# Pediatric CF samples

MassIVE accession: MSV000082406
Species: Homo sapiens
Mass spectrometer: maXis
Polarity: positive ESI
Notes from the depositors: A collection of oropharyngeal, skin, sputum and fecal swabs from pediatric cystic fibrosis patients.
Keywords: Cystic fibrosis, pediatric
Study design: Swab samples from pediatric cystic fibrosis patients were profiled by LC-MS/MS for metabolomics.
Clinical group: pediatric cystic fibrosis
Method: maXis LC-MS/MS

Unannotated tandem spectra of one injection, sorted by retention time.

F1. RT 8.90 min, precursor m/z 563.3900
Major, over 10%: 165.0882	207.0972	207.1343	208.1379	249.1439	251.1261	267.1555	309.2779	310.2833
Minor, up to 10%: 167.1064	255.2365	337.2328	560.4166	563.3981

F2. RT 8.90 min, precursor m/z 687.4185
Major, over 10%: 687.4190
Minor, up to 10%: 125.0949	133.0872	169.0268	293.2172	297.2733	303.0856	311.2871	319.1139	337.0997	526.4531	684.4675	685.4602	685.5391

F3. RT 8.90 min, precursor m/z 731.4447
Major, over 10%: 731.4427
Minor, up to 10%: 111.0581	133.0898	184.0712	247.2095	274.2701	297.2814	337.1013	379.3162	415.2375	687.4427	688.4562	729.4452	729.4983

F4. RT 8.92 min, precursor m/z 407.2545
Major, over 10%: 118.9910	137.0002	164.9951	165.9964	183.0037	250.1757	283.2594
Minor, up to 10%: 125.1315	136.0752	155.0115	164.9627	221.0643	279.1873	284.2499

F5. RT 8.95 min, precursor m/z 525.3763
Major, over 10%: 525.3734
Minor, up to 10%: 81.0764	135.0845	151.0777	154.1185	211.1473	234.1234	243.1239	251.0549	269.0637	311.2830	312.2833	523.3597	523.3876

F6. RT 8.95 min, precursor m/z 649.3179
Major, over 10%: 309.2766	337.1035	338.1059
Minor, up to 10%: 125.0960	267.0106	295.0088	310.2763	313.0175	331.0287	365.1313	593.2559	646.4135	647.4321	649.3145

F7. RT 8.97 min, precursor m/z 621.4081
Major, over 10%: 146.9800	211.0237	239.0184	240.0182	267.0124	267.0815	313.2337	323.1455	357.2611	411.3586	551.3159	567.2722	619.4249	621.4016

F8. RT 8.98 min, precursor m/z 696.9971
Major, over 10%: 117.0901	157.1203	175.1326	186.1201	215.1425	233.1739	291.2159	309.2286	367.0651	423.1281	447.2944	553.2553	563.3719	693.3754

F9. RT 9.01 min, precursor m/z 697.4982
Major, over 10%: 117.0903	157.1242	175.1310	176.1350	233.1730	244.1636	291.2171	309.2268	331.2039	447.2964	479.1920	505.3353	679.4545	695.4462

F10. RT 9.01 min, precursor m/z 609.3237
Major, over 10%: 309.2756	327.2265	328.2288	395.3652	413.3749	479.2613	553.2565	609.3204
Minor, up to 10%: 241.1915	262.9916	310.2838	414.3884	497.1894	507.2462

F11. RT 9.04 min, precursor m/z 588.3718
Major, over 10%: 190.9960	209.0073	237.0017	255.0126	311.0735
Minor, up to 10%: 165.0179	192.0038	210.0078	227.0196	238.0059	239.0019	256.0155	312.0767	367.1351

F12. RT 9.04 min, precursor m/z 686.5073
Major, over 10%: 117.0927	175.1316	227.1241	291.2191	297.2794	337.1105	351.0719	483.3654	526.4420	682.5496	683.4441	683.4899	684.4073	684.5559

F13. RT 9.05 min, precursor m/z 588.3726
Major, over 10%: 165.0168	190.9972	209.0070	237.0014	238.0079	255.0130	311.0759
Minor, up to 10%: 192.0031	210.0111	227.0168	256.0180	257.0203	271.0021	312.0817

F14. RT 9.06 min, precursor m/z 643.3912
Major, over 10%: 249.0045	267.0115	313.0172	365.1391	643.3905
Minor, up to 10%: 221.0091	283.0481	285.0192	295.0013	297.2686	331.0232	337.1087	397.1407	641.4476

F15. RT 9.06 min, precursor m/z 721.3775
Major, over 10%: 665.3170	721.3781
Minor, up to 10%: 175.1082	323.0818	337.1097	350.9753	366.1290	593.3347	621.3275	651.3317	666.3284	701.5047	702.5114	719.4504

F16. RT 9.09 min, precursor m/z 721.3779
Major, over 10%: 337.1005	463.1057	717.4527	719.4656	721.3766
Minor, up to 10%: 137.0941	184.0699	261.1048	338.1035	350.9690	390.2641	407.0430	665.3162	701.4957

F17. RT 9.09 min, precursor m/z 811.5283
Major, over 10%: 133.0869	184.0732	337.1037	338.1050	365.1346	465.3279	624.3666	809.5818	811.5301
Minor, up to 10%: 249.1186	283.2649	499.3560	569.3230	809.4081

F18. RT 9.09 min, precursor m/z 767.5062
Major, over 10%: 133.0867	177.1119	189.1086	193.1593	265.1703	293.1972	317.2369	337.1008	338.1045	365.1321	455.3420	459.3246	569.3333	767.5005

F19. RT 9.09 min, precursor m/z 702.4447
Major, over 10%: 108.0867	331.0448	337.1084	349.0553	351.0697	352.0768	365.1367	367.0647	369.0797	425.1363	687.4761	699.4697	699.9684	700.4655

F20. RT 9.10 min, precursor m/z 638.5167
Major, over 10%: 89.0604	133.0846	137.1362	199.1300	211.1308	283.2615	297.2854	311.2928	325.1997	326.2028	337.1057	338.1079	571.3924	635.4327

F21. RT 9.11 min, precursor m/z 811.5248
Major, over 10%: 184.0723	277.2122	301.2325	309.2769	323.0918	337.1029	365.1278	411.2653	447.3155	497.3543	499.3783	501.3425	809.5003	811.5296

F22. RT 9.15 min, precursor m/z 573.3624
Major, over 10%: 151.0060	165.0190	167.0336	183.0279	211.0221	239.0184	257.0290	258.0313	337.1056	365.1400	413.3706	570.4213	571.3325	571.4008

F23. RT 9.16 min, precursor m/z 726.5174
Major, over 10%: 115.0788	117.0920	121.0987	175.1321	176.1333	233.1726	291.2185	331.2106	365.1413	447.2955	553.4227	723.3677	723.4750	724.4785

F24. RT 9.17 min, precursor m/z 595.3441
Major, over 10%: 539.2828	595.3436
Minor, up to 10%: 139.1111	199.1359	257.0282	258.0287	259.0314	465.2055	466.2161	483.2101	493.2720	540.2845	593.3297	593.4253

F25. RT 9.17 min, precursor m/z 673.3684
Major, over 10%: 407.2029	617.3078	673.3693
Minor, up to 10%: 208.0074	279.1175	293.0438	351.1331	408.2069	409.2053	487.1680	573.3248	618.3063	671.3580	671.4573

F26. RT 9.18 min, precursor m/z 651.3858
Major, over 10%: 207.0066	232.9823	250.9920	263.0635	278.9892	297.0037	335.0534	337.1038	338.1060
Minor, up to 10%: 260.9767	353.0646	363.1141	465.1929	649.4619

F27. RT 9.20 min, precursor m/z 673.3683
Major, over 10%: 407.2032	487.1768	673.3657
Minor, up to 10%: 195.0670	278.0741	279.1216	305.0672	379.1378	408.2108	409.2087	409.2515	435.2126	543.2350	617.3262

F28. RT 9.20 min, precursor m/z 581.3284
Major, over 10%: 507.2591	581.3270
Minor, up to 10%: 100.0499	122.0572	229.1203	235.1015	243.0114	253.1196	287.1074	305.1389	479.2679	480.2775	525.2606	579.3284

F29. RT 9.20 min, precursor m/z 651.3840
Major, over 10%: 207.0046	232.9830	250.9939	278.9886	296.9998	335.0477	337.1020	338.1108	353.0679
Minor, up to 10%: 260.9717	269.0133	279.9929	307.1517	409.1292

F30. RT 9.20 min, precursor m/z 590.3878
Major, over 10%: 165.0183	190.9978	209.0073	211.0226	237.0007	239.0182	255.0117	257.0280	311.0770	537.2670
Minor, up to 10%: 183.0278	256.0193	258.0316	265.0677
